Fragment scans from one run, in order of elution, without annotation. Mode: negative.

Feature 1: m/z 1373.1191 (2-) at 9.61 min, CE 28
279.233 999
723.480 292
723.981 245
724.486 197
280.237 146
281.249 137
415.226 114
253.218 69
227.201 53
724.987 39
300.967 35

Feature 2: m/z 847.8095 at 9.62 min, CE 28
801.809 999
802.814 240
300.980 144
576.340 48
59.014 41
276.800 40

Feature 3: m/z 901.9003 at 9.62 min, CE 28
901.893 999
843.854 567
883.885 226
844.855 116
73.029 82
841.714 60
300.954 59
168.043 46
841.864 42
884.894 32
78.959 30
842.705 23
871.890 21
859.883 20
281.249 20
395.328 18

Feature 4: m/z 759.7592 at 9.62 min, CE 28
759.761 999
300.962 260
178.074 37
332.955 35

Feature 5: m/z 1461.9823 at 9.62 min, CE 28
279.233 999
152.996 441
280.236 246
267.233 144
415.227 100
293.251 95
305.248 67
268.237 45
433.236 35
281.248 34

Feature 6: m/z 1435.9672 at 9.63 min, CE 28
279.233 999
1435.966 830
152.996 390
267.233 285
415.226 99
433.236 66
280.236 38
265.217 34
683.461 31

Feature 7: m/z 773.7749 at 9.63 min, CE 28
773.776 999
300.985 71
300.946 61
371.981 36
166.211 34
143.024 33
344.225 33
103.102 31

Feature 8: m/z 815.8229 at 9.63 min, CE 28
815.824 999
300.974 45
774.786 25
773.771 21
472.890 18
582.033 16
587.806 15
359.442 15
300.940 14

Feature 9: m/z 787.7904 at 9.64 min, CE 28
787.794 999
300.945 115
300.984 87
720.276 42

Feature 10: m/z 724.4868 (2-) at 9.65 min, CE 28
279.233 999
281.249 373
724.488 286
280.237 142
152.996 126
415.226 87
282.252 53
1169.739 31

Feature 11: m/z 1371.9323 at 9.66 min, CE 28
1371.933 999
227.202 579
152.996 561
279.234 523
253.218 470
281.249 244
255.233 239
363.193 80
300.980 66
381.204 43
423.324 39
254.223 38
389.210 37
407.216 37
534.087 34
415.223 34

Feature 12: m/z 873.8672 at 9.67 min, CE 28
873.864 999
855.864 75
300.959 51
813.815 33
813.669 22
97.097 21
856.866 21
811.862 18
78.959 12
340.416 11
320.278 10
248.124 10

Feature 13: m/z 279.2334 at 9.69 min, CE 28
279.233 999
214.810 19

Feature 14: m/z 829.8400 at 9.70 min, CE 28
829.837 999
279.233 504
770.571 316
283.265 235
281.248 116
217.226 83
280.238 63
168.043 62
78.959 61
300.953 52
255.234 51
378.671 47
769.583 46
591.187 45
121.865 43
78.113 42

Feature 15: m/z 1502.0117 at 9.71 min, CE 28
279.233 999
1502.012 984
152.996 516
281.249 189
305.249 184
307.266 156
300.965 117
415.225 93
280.237 80
283.264 62
433.235 56
309.280 47
303.234 42
282.253 36
166.888 33

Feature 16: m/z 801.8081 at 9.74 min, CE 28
801.807 999
279.234 661
742.547 319
255.233 270
300.979 94
313.793 32
792.999 31
690.333 30
79.925 29
686.147 28
61.000 27

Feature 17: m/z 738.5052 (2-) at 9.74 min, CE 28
279.233 999
738.506 753
281.249 392
307.265 270
303.234 258
255.233 182
152.996 172
280.236 159
309.282 140
415.226 102
300.949 98
282.254 66
308.268 47
300.990 45

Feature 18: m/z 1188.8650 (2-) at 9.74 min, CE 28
281.249 999
279.233 970
725.496 403
725.996 374
282.252 176
280.236 163
726.501 127
415.227 100
255.234 76
712.492 68
712.988 64
307.264 59
738.501 58
738.999 53
417.241 38
713.486 36
309.281 34
713.993 32

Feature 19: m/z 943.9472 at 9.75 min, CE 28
943.941 999
885.903 297
925.934 101
300.964 85
73.029 61
886.907 50
883.886 48
897.934 36
926.935 30
104.883 25
474.242 22
398.262 20
171.087 19
531.989 19
234.222 18

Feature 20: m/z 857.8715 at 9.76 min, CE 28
857.868 999
797.658 196
78.959 149
168.043 131
798.664 74
300.981 63
255.234 41
224.827 20
347.398 19
112.056 16
241.298 16

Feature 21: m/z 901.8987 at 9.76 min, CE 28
901.896 999
300.984 60
883.887 54
323.285 39
843.852 34
401.285 32

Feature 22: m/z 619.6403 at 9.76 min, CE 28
619.640 999
214.964 57
65.040 21
480.006 21
566.131 21
453.710 20
300.952 19

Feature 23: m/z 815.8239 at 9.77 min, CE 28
815.823 999
216.112 98
300.968 86
216.133 69
565.486 67
218.273 55
353.423 53
160.967 49

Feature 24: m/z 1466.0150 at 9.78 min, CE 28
279.233 999
1466.014 780
152.996 449
281.249 267
295.265 208
415.226 104
433.238 55
267.233 53
280.237 48
300.974 43
697.484 38

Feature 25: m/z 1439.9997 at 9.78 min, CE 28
1439.998 999
279.233 746
152.996 562
281.249 459
267.233 266
269.249 219
415.228 77
253.217 65
255.234 59
295.266 48
241.217 44
300.973 38
159.998 33
403.225 32
280.237 31
433.237 30
685.482 26
417.243 24

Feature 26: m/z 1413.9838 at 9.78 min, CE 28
1413.982 999
152.996 527
279.233 516
281.249 501
241.218 456
255.233 129
267.233 104
253.218 66
415.225 65
697.483 49
377.211 45
269.249 41
395.221 35
300.982 34
433.237 34
417.242 33
157.107 32
280.237 31

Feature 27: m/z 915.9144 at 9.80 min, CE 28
915.911 999
897.896 73
855.856 32
300.948 30
853.914 18
898.915 16
124.844 14
322.715 13
180.025 12
202.157 11
511.477 11

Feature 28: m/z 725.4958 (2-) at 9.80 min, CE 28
279.233 999
281.249 899
725.496 350
152.996 192
280.237 186
282.253 113
283.266 96
415.227 92
255.234 56
417.242 41
1169.739 38
593.374 36
1171.775 35
307.264 31

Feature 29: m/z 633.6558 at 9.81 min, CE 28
633.656 999
217.214 36
310.142 21
272.052 21
426.899 21
137.923 21
279.727 21
133.883 20
100.959 20
63.981 19
85.108 19

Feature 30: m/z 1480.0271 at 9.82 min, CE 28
279.233 999
1480.028 940
152.996 558
281.249 425
309.281 249
415.225 103
280.236 101
307.265 81
433.237 60
697.481 40
283.264 37
725.516 33

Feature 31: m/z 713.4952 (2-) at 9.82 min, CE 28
281.249 999
279.233 440
255.233 393
713.496 342
152.996 154
282.252 131
280.237 61
1145.733 50
256.236 49
391.227 46
415.223 40
417.242 35

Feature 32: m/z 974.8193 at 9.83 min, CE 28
327.234 999
300.973 165
283.242 157
100.049 109
605.180 108
109.984 107
318.660 98
229.955 95

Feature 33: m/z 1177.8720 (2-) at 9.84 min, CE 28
281.249 999
279.233 519
255.233 356
713.495 280
713.997 267
726.502 206
727.004 184
282.253 168
307.265 93
714.498 87
280.237 87
727.503 67
283.264 63
415.226 51
391.225 50
256.237 44
417.239 38
300.973 35

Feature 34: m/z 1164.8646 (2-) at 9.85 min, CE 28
281.249 999
255.233 598
279.233 490
713.496 393
713.996 379
282.252 158
700.486 148
700.989 139
714.497 130
280.237 80
256.237 80
391.226 75
701.494 45
415.225 40
417.241 37
253.217 35
300.970 31

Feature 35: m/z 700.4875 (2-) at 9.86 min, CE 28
255.233 999
281.249 720
279.233 595
700.487 540
152.996 227
256.237 117
300.954 114
391.226 87
280.236 87
282.253 62
1119.734 57
253.219 48
281.214 40
569.372 32

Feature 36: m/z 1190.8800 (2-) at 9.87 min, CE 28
281.249 999
279.233 997
255.233 410
726.503 342
727.003 220
282.252 189
739.511 179
283.265 176
740.015 164
280.237 159
307.265 144
713.493 114
309.281 107
713.999 97
415.224 94
300.977 85
727.508 71
700.987 68

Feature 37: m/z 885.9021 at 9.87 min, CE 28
885.902 999
283.265 150
241.012 82
303.235 75
78.959 39
152.996 28
300.960 22
217.217 22
284.268 21
223.001 17
786.547 16
155.040 13

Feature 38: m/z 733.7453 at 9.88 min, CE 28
733.747 999
59.014 313
300.956 291
687.746 130
281.249 128
272.033 94
279.232 94
295.265 90
237.961 87
375.272 87
725.028 84
73.029 83

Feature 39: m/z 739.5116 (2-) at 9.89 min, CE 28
279.233 999
739.511 832
281.249 483
300.975 223
255.233 199
303.233 189
152.996 181
307.265 136
280.237 135
309.282 132
304.237 119
256.236 104
311.298 100
283.266 99
1083.211 58
1443.333 56
415.229 56
780.660 51

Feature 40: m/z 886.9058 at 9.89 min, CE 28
886.905 999
241.013 103
283.264 100
78.959 60
284.268 60
300.965 43
152.996 42
303.234 40
679.926 31
533.866 31

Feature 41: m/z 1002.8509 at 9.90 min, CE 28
327.234 999
283.244 104
328.236 63

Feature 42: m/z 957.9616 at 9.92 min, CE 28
957.958 999
300.961 148
939.949 82
279.234 28
897.904 28
784.349 21
324.224 21

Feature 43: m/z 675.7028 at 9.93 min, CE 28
675.702 999
300.977 43
75.078 38
644.559 28
62.933 25

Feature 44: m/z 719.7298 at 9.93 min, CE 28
719.730 999
300.950 224
708.956 104
336.945 103
95.889 93

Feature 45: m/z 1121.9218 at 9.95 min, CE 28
1061.901 999
281.249 689
779.642 536
168.043 529
78.959 491
1062.911 221
283.264 136
1121.912 120
777.626 112
217.218 73
780.644 58
282.252 51
300.959 50
657.592 39
279.233 38
256.927 37

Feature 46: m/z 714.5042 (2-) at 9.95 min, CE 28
255.233 999
281.249 777
714.503 721
279.234 563
307.264 349
283.265 184
152.996 160
213.857 153
282.252 112
256.236 101
300.971 92
280.236 81
391.226 73
1147.749 73
435.893 66
811.927 65
272.020 60
924.049 59

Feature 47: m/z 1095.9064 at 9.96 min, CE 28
1035.886 999
78.959 540
168.043 468
779.645 421
255.233 398
1036.887 206
753.625 204
281.249 203
1095.892 169
751.613 135
283.266 123
1035.639 44
780.650 39
217.218 38
300.962 34

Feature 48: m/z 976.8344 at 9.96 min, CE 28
327.234 999
300.982 147
283.244 116
300.941 74
435.448 46
775.901 39
78.954 39
99.990 38
120.916 37

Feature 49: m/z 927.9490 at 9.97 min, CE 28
927.949 999
103.106 41
281.251 37
217.233 35
302.815 33
405.065 33
628.619 32
251.815 32
108.980 29
65.927 23

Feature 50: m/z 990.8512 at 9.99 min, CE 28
327.234 999
300.950 161
283.243 116
241.808 57
582.565 47
328.235 44
108.032 43

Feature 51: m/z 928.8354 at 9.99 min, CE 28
255.233 999
253.217 457
281.249 390
279.233 103
300.950 97
313.259 69
597.940 55

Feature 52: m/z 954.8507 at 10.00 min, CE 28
279.233 999
281.249 305
300.948 87
280.238 67
300.988 61

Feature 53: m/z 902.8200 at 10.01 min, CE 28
255.233 999
253.218 211
281.248 116
256.236 62
216.159 59
227.201 56
300.959 37
336.789 36
360.255 34

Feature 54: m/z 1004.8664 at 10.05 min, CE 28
327.234 999
283.243 96
328.236 61
1004.866 37
214.969 37

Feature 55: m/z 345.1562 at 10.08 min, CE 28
345.156 999
217.219 562
280.982 366
87.009 364

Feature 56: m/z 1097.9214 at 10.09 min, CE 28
1037.900 999
283.265 479
753.630 448
78.959 432
168.043 383
1038.899 193
255.233 182
781.663 164
1037.647 30

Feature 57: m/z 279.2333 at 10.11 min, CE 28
279.233 999
217.229 13

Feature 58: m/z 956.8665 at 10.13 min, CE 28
281.249 999
279.233 594
282.252 65
283.265 57
280.237 40

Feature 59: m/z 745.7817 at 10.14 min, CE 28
745.783 999
300.979 127
454.297 32
475.743 27

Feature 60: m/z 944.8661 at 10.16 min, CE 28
281.249 999
217.227 135
269.250 132
283.264 127
255.234 103
217.206 98
300.955 83
224.042 81

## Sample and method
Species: Mus musculus
Acquired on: Thermo Q Exactive HF hybrid Orbitrap
Preparation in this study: Liver homogenised in PBS, SPLASH internal standards, Bligh-Dyer extraction, resuspended in methanol:chloroform 9:1; Vanquish UHPLC with Q Exactive HF, data-dependent acquisition, positive and negative ESI.
Medium: standard chow diet
Material: liver
Project: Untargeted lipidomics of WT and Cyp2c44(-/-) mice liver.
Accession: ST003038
